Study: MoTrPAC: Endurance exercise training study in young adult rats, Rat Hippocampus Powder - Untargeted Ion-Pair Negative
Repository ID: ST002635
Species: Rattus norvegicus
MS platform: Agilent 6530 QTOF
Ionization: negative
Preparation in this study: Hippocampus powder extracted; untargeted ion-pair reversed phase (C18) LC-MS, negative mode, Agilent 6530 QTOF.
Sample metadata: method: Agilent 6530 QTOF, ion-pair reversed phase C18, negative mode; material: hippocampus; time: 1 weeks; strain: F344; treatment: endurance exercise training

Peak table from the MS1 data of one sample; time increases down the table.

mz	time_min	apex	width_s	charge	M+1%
107.578	8.55	1.8e3	4	-	-
102.107	8.55	1.8e3	6	-	-
81.871	8.55	1.7e3	6	-	-
62.174	8.55	1.7e3	7	-	-
63.134	8.55	1.6e3	8	-	-
106.381	8.55	1.5e3	4	-	-
103.610	8.55	1.5e3	7	-	-
63.400	8.55	1.5e3	7	-	-
126.579	8.55	1.4e3	5	-	-
809.059	8.55	1.4e3	12	-	-
90.720	8.55	1.3e3	5	-	-
443.986	8.55	1.3e3	7	-	-
125.516	8.55	1.3e3	6	-	-
96.969	8.55	1.2e3	7	-	-
61.656	8.55	1.1e3	6	-	-
83.248	8.55	1.1e3	7	-	-
63.455	8.57	3.4e3	8	-	-
504.046	8.57	3.2e3	14	-	-
61.616	8.57	2.8e3	8	-	-
61.855	8.57	2.4e3	7	-	-
885.625	8.57	2.4e3	9	2	62
63.293	8.57	2.2e3	8	-	-
61.221	8.57	2.1e3	10	-	-
896.618	8.57	2.1e3	9	-	-
91.794	8.57	2.0e3	7	-	-
81.932	8.57	1.9e3	7	-	-
1097.104	8.57	1.7e3	11	-	-
63.535	8.57	1.7e3	8	-	-
64.583	8.57	1.7e3	10	-	-
63.560	8.57	1.6e3	6	-	-
81.990	8.57	1.4e3	7	-	-
51.375	8.57	1.3e3	6	-	-
516.053	8.57	1.3e3	7	-	-
62.574	8.57	1.2e3	8	-	-
103.548	8.57	1.1e3	7	-	-
51.228	8.57	1.1e3	8	-	-
576.075	8.57	1.1e3	11	-	-
61.378	8.57	1.1e3	5	-	-
76.087	8.57	1.1e3	6	-	-
1033.992	8.57	1.0e3	17	-	-
1074.160	8.59	3.0e3	10	-	-
1084.649	8.59	2.9e3	6	-	-
368.038	8.59	2.6e3	13	-	-
461.996	8.59	1.9e3	12	-	-
558.064	8.59	1.6e3	5	-	-
1082.139	8.59	1.6e3	12	-	-
1077.183	8.59	1.5e3	11	-	-
65.149	8.59	1.4e3	8	-	-
64.746	8.59	1.3e3	8	-	-
56.245	8.59	1.2e3	6	-	-
62.972	8.59	1.0e3	6	-	-
91.840	8.59	9.9e2	7	-	-
54.653	8.59	9.8e2	4	-	-
606.085	8.60	3.6e3	15	-	-
1070.651	8.60	3.1e3	11	1	41
1182.123	8.60	2.6e3	8	1	46
942.113	8.60	2.0e3	5	2	60
1092.131	8.60	1.8e3	8	-	-
1057.186	8.60	1.3e3	12	-	-
798.102	8.60	9.7e2	7	-	-
526.028	8.62	3.9e3	10	1	23
532.045	8.62	3.3e3	12	1	36
1106.126	8.62	3.2e3	7	1	35
731.076	8.62	3.0e3	7	-	-
1118.083	8.62	2.0e3	10	-	-
795.064	8.62	1.4e3	15	-	-
410.053	8.62	1.3e3	13	-	-
1122.113	8.62	1.3e3	16	-	-
1120.083	8.62	1.1e3	5	-	-
926.329	8.62	1.1e3	4	-	-
535.018	8.64	2.6e3	9	-	-
1185.093	8.64	2.6e3	7	1	40
822.061	8.64	2.1e3	16	1	37
915.108	8.64	2.0e3	3	-	-
511.064	8.64	1.8e3	14	-	-
568.047	8.64	1.6e3	7	-	-
453.016	8.64	1.5e3	14	-	-
1164.105	8.64	1.4e3	8	-	-
815.027	8.64	1.2e3	16	-	-
537.994	8.64	1.1e3	11	-	-
753.062	8.64	1.1e3	5	-	-
778.093	8.64	1.1e3	16	-	-
1011.311	8.65	2.2e3	10	1	46
608.030	8.65	2.0e3	12	-	-
614.047	8.65	1.7e3	7	-	-
879.038	8.65	1.5e3	8	-	-
617.022	8.65	1.2e3	9	-	-
814.068	8.65	1.2e3	9	-	-
1191.099	8.65	1.1e3	6	-	-
586.048	8.65	1.1e3	16	-	-
975.131	8.65	1.1e3	5	-	-
984.995	8.65	1.0e3	41	-	-
1128.108	8.65	9.9e2	8	-	-
937.093	8.65	9.1e2	5	-	-
885.057	8.67	3.7e3	8	1	27
970.033	8.67	1.8e3	8	-	-
920.031	8.67	1.2e3	9	-	-
986.001	8.67	1.1e3	7	-	-
731.088	8.69	1.4e3	6	-	-
600.989	8.69	1.1e3	20	-	-
685.966	8.74	1.3e3	19	-	-
875.200	8.74	1.2e3	7	1	55
897.188	8.74	1.1e3	8	1	48
853.220	8.75	1.5e3	13	-	-
816.059	8.75	1.0e3	9	-	-
306.075	8.77	2.1e3	7	-	-
528.137	8.77	1.6e3	7	-	-
505.000	8.77	1.1e3	16	-	-
381.010	8.85	9.7e2	6	-	-
770.944	8.89	1.1e3	4	-	-
130.945	8.90	1.5e3	12	-	-
61.989	8.94	4.1e3	24	-	-
675.109	8.95	1.8e3	4	-	-
413.023	8.95	1.7e3	6	-	-
697.090	8.95	1.4e3	4	-	-
528.138	8.97	2.1e3	5	-	-
328.046	8.97	1.7e3	5	-	-
677.090	8.99	2.4e3	13	-	-
734.070	8.99	2.0e3	4	-	-
984.164	8.99	2.0e3	4	-	-
762.069	8.99	1.4e3	3	-	-
996.171	8.99	1.3e3	6	1	65
871.176	8.99	9.5e2	10	-	-
844.358	9.00	2.1e3	11	1	66
740.087	9.00	1.9e3	13	-	-
671.081	9.00	1.8e3	13	-	-
939.200	9.00	1.5e3	10	-	-
1101.743	9.00	1.2e3	12	2	96
983.180	9.00	1.0e3	10	-	-
739.024	9.02	9.1e2	11	-	-
1090.753	9.04	1.6e3	8	2	78
733.048	9.04	1.1e3	12	-	-
928.712	9.04	1.0e3	10	2	88
652.172	9.05	3.8e3	9	1	30
667.065	9.05	3.2e3	10	1	26
261.073	9.05	3.1e3	8	-	-
607.093	9.05	1.1e3	9	-	-
917.724	9.05	1.1e3	8	-	-
948.175	9.05	1.1e3	6	-	-
482.100	9.07	1.2e3	5	-	-
275.089	9.07	9.9e2	11	-	-
947.183	9.07	9.7e2	11	-	-
1092.752	9.07	9.6e2	9	-	-
974.205	9.09	1.7e3	9	-	-
731.103	9.09	1.7e3	13	-	-
917.207	9.09	1.4e3	5	-	-
928.214	9.09	1.4e3	8	-	-
482.105	9.09	1.0e3	8	-	-
951.194	9.09	9.1e2	10	-	-
636.128	9.10	2.9e3	11	-	-
247.058	9.10	2.4e3	7	-	-
1166.272	9.10	1.2e3	6	1	67
661.128	9.10	1.1e3	7	-	-
395.088	9.10	1.1e3	7	-	-
895.205	9.10	1.0e3	10	1	88
1029.224	9.10	1.0e3	5	-	-
773.198	9.12	2.0e3	9	1	47
1007.239	9.12	1.5e3	6	1	47
881.191	9.12	1.5e3	7	-	-
303.120	9.14	1.4e3	6	-	-
1188.255	9.14	1.3e3	5	-	-
1097.253	9.15	2.7e3	5	1	53
1119.234	9.15	1.8e3	6	-	-
1141.219	9.15	9.7e2	5	-	-
1038.022	9.17	4.2e3	7	1	27
117.020	9.17	3.6e3	9	-	-
903.171	9.17	1.2e3	8	-	-
1148.220	9.19	1.9e3	5	1	36
279.010	9.19	1.5e3	6	-	-
1170.208	9.19	1.3e3	5	1	64
397.037	9.19	1.3e3	6	-	-
564.062	9.20	1.3e3	8	-	-
866.144	9.22	3.1e3	7	-	-
1033.213	9.22	1.8e3	5	1	44
304.061	9.22	1.5e3	6	-	-
486.063	9.22	9.5e2	10	-	-
1055.197	9.24	3.4e3	6	1	43
557.092	9.24	2.4e3	5	-	-
1077.177	9.24	1.8e3	5	1	60
421.064	9.24	1.6e3	4	-	-
769.089	9.24	1.4e3	5	-	-
236.024	9.25	1.9e3	6	-	-
768.127	9.25	1.7e3	8	1	66
888.124	9.25	1.3e3	6	-	-
558.066	9.25	1.0e3	5	-	-
1099.162	9.25	9.9e2	6	1	60
654.082	9.25	9.5e2	5	-	-
1035.214	9.27	1.7e3	5	1	37
714.087	9.27	1.2e3	4	-	-
720.098	9.29	3.1e3	4	1	27
868.140	9.29	3.0e3	5	1	38
717.127	9.29	1.9e3	3	1	74
711.107	9.29	1.7e3	4	-	-
404.150	9.29	1.7e3	4	-	-
953.115	9.29	1.6e3	4	1	63
982.186	9.29	1.6e3	6	-	-
783.094	9.29	1.5e3	5	-	-
1080.178	9.29	1.2e3	4	-	-
815.105	9.30	3.8e3	4	-	-
711.029	9.30	3.5e3	4	-	-
61.989	9.30	2.9e3	7	-	-
859.070	9.30	2.7e3	4	-	-
820.047	9.30	1.9e3	5	-	-
322.043	9.30	1.8e3	6	-	-
973.116	9.30	1.6e3	5	1	47
648.034	9.30	9.0e2	4	-	-
798.064	9.32	3.7e3	4	1	33
934.092	9.32	1.4e3	10	1	46
685.007	9.32	1.3e3	8	-	-
1197.049	9.34	2.2e3	7	-	-
1177.196	9.34	2.2e3	8	1	54
912.110	9.34	1.8e3	11	-	-
1169.052	9.34	1.3e3	6	-	-
1191.031	9.34	1.3e3	4	-	-
650.029	9.34	1.2e3	5	-	-
133.015	9.35	3.9e3	4	-	-
1054.019	9.35	2.5e3	5	-	-
839.091	9.35	9.2e2	11	-	-
664.973	9.39	2.1e3	4	-	-
823.081	9.39	1.5e3	6	-	-
810.168	9.39	1.4e3	4	-	-
982.088	9.39	1.2e3	8	-	-
1178.114	9.39	1.2e3	7	-	-
1003.071	9.39	9.7e2	11	-	-
726.033	9.39	9.5e2	8	-	-
778.045	9.40	2.0e3	8	-	-
800.029	9.40	1.1e3	8	-	-
643.118	9.42	2.0e3	8	-	-
819.073	9.44	2.2e3	9	1	61
325.070	9.44	1.5e3	4	-	-
841.059	9.44	1.3e3	8	-	-
209.029	9.44	1.0e3	9	-	-
1142.114	9.44	9.7e2	7	-	-
165.041	9.44	9.1e2	3	-	-
994.116	9.45	2.4e3	8	1	45
346.056	9.45	2.3e3	16	-	-
1016.098	9.45	1.9e3	8	1	52
732.069	9.45	1.9e3	6	-	-
580.056	9.45	1.8e3	11	-	-
975.112	9.45	1.4e3	12	-	-
546.106	9.45	9.8e2	12	-	-
1036.316	9.45	9.7e2	9	1	70
755.107	9.45	9.1e2	9	-	-
302.100	9.47	3.5e3	8	1	19
742.113	9.47	2.8e3	6	-	-
931.160	9.47	2.7e3	6	1	54
953.134	9.47	1.8e3	10	1	84
1038.083	9.47	1.5e3	9	-	-
130.052	9.47	1.4e3	15	-	-
477.148	9.47	1.1e3	6	-	-
890.136	9.47	9.5e2	6	1	59
1023.116	9.49	2.1e3	15	-	-
499.129	9.49	2.1e3	7	-	-
284.089	9.49	1.6e3	5	-	-
582.053	9.49	1.3e3	11	-	-
676.090	9.50	2.0e3	6	-	-
976.115	9.50	1.6e3	12	1	42
521.106	9.52	3.1e3	13	-	-
759.112	9.52	1.4e3	9	1	49
740.118	9.52	1.4e3	8	-	-
718.141	9.52	1.3e3	5	-	-
935.140	9.52	1.2e3	11	1	64
982.112	9.52	9.6e2	6	-	-
1000.110	9.54	4.0e3	5	1	34
415.034	9.54	3.9e3	8	1	16
1004.118	9.54	3.9e3	6	1	49
612.063	9.54	2.2e3	7	1	39
543.086	9.54	2.0e3	12	1	47
1044.094	9.54	1.7e3	9	-	-
688.057	9.54	1.4e3	5	1	41
937.147	9.54	1.4e3	6	1	42
741.117	9.54	1.4e3	5	-	-
998.103	9.54	1.2e3	10	-	-
710.042	9.54	1.2e3	7	-	-
708.103	9.54	1.1e3	6	-	-
602.036	9.54	1.1e3	11	-	-
907.071	9.54	1.1e3	6	-	-
831.076	9.54	1.1e3	6	-	-
505.061	9.54	1.1e3	9	-	-
88.041	9.54	9.7e2	14	-	-
686.122	9.55	3.7e3	8	-	-
387.043	9.55	2.2e3	12	-	-
1177.156	9.55	1.8e3	6	1	73
409.021	9.55	1.5e3	6	-	-
1126.082	9.55	1.4e3	5	-	-
978.123	9.55	1.2e3	5	-	-
582.114	9.55	9.8e2	8	-	-
435.119	9.55	9.6e2	8	-	-
653.078	9.57	2.7e3	5	-	-
450.032	9.57	1.0e3	5	-	-
456.048	9.59	3.2e3	6	-	-
675.059	9.59	2.0e3	4	-	-
478.029	9.59	1.3e3	6	-	-
974.108	9.60	2.8e3	4	-	-
996.083	9.60	1.8e3	4	-	-
259.018	9.60	1.3e3	6	-	-
610.061	9.60	1.3e3	7	-	-
273.966	9.60	1.3e3	7	-	-
1187.103	9.60	1.1e3	4	-	-
697.040	9.60	9.5e2	4	-	-
397.087	9.60	9.1e2	4	-	-
1147.144	9.62	2.7e3	4	1	31
1169.128	9.62	1.8e3	6	1	50
928.105	9.62	1.6e3	4	1	31
927.107	9.62	1.2e3	11	-	-
1191.110	9.62	1.0e3	6	1	65
392.113	9.62	9.9e2	7	-	-
799.062	9.62	9.5e2	7	-	-
1183.075	9.64	3.6e3	5	1	31
665.024	9.64	3.1e3	6	-	-
856.069	9.64	2.8e3	6	1	28
662.048	9.64	1.5e3	5	-	-
878.051	9.64	1.4e3	6	-	-
961.086	9.64	1.3e3	4	-	-
884.140	9.64	1.3e3	7	-	-
750.002	9.64	1.1e3	4	-	-
1155.085	9.64	1.1e3	4	-	-
404.149	9.64	1.1e3	12	-	-
228.996	9.64	1.1e3	5	-	-
793.045	9.64	9.3e2	4	-	-
656.030	9.64	9.1e2	9	-	-
834.088	9.65	3.4e3	5	1	20
687.050	9.65	3.2e3	8	-	-
382.100	9.65	2.9e3	6	1	30
1084.091	9.65	2.3e3	5	1	50
1106.072	9.65	1.9e3	5	1	35
1177.064	9.65	1.5e3	5	1	38
906.125	9.65	1.4e3	6	-	-
497.101	9.65	1.3e3	6	-	-
1192.194	9.65	1.3e3	5	-	-
1170.213	9.65	1.1e3	5	-	-
939.105	9.65	9.8e2	5	-	-
659.010	9.65	9.4e2	7	-	-
917.126	9.65	9.3e2	7	-	-
207.015	9.67	3.3e3	8	-	-
1067.034	9.67	2.4e3	5	1	31
694.003	9.67	1.5e3	5	-	-
1152.049	9.67	1.3e3	6	1	41
1039.038	9.67	1.2e3	4	-	-
811.053	9.67	1.1e3	9	-	-
1061.022	9.67	9.5e2	6	-	-
590.090	9.69	3.7e3	7	1	34
718.042	9.69	3.1e3	4	1	25
672.020	9.69	3.1e3	5	-	-
135.030	9.69	2.7e3	6	-	-
1108.091	9.69	2.7e3	7	1	42
1130.074	9.69	2.0e3	5	1	38
990.024	9.69	1.9e3	5	1	26
639.047	9.69	1.7e3	8	-	-
146.966	9.69	1.5e3	8	-	-
740.022	9.69	1.5e3	4	-	-
715.984	9.69	1.0e3	5	-	-
845.035	9.69	9.3e2	7	-	-
463.998	9.70	3.0e3	7	-	-
526.994	9.70	2.3e3	10	-	-
968.038	9.70	1.8e3	8	1	64
548.978	9.70	1.4e3	6	-	-
424.979	9.70	1.3e3	7	-	-
801.077	9.70	1.3e3	6	-	-
950.987	9.70	1.2e3	7	-	-
1054.166	9.70	1.1e3	7	1	61
1118.250	9.70	1.1e3	5	-	-
868.001	9.72	3.8e3	6	1	31
504.076	9.72	3.0e3	6	1	30
678.095	9.72	2.0e3	6	1	57
889.983	9.72	1.9e3	5	-	-
682.128	9.72	1.5e3	18	1	35
790.077	9.72	1.3e3	8	-	-
807.001	9.72	1.1e3	9	-	-
828.980	9.72	1.1e3	4	-	-
402.995	9.73	3.7e3	7	-	-
628.010	9.73	2.0e3	7	-	-
184.986	9.73	1.1e3	8	-	-
191.020	9.73	1.0e3	14	-	-
284.911	9.73	9.6e2	6	-	-
984.383	9.75	1.3e3	7	-	-
369.276	9.75	1.3e3	11	-	-
514.038	9.75	1.2e3	13	-	-
1062.020	9.77	2.0e3	4	-	-
940.001	9.77	2.0e3	6	-	-
119.036	9.77	1.8e3	4	-	-
928.061	9.77	1.8e3	6	-	-
965.993	9.77	1.7e3	4	-	-
1146.072	9.77	1.7e3	4	-	-
1004.992	9.77	1.6e3	4	-	-
1034.992	9.77	1.6e3	3	-	-
195.992	9.77	1.4e3	6	-	-
996.012	9.77	1.3e3	5	-	-
137.038	9.77	1.2e3	6	-	-
1065.998	9.77	1.1e3	9	-	-
605.107	9.78	3.4e3	6	-	-
539.984	9.78	2.4e3	5	-	-
59.014	9.78	1.9e3	9	-	-
561.966	9.78	1.8e3	4	-	-
282.953	9.78	1.6e3	7	-	-
1051.945	9.78	1.6e3	9	1	42
1009.991	9.78	1.3e3	6	-	-
529.120	9.78	1.2e3	5	-	-
959.984	9.80	3.3e3	4	-	-
938.004	9.80	2.5e3	4	-	-
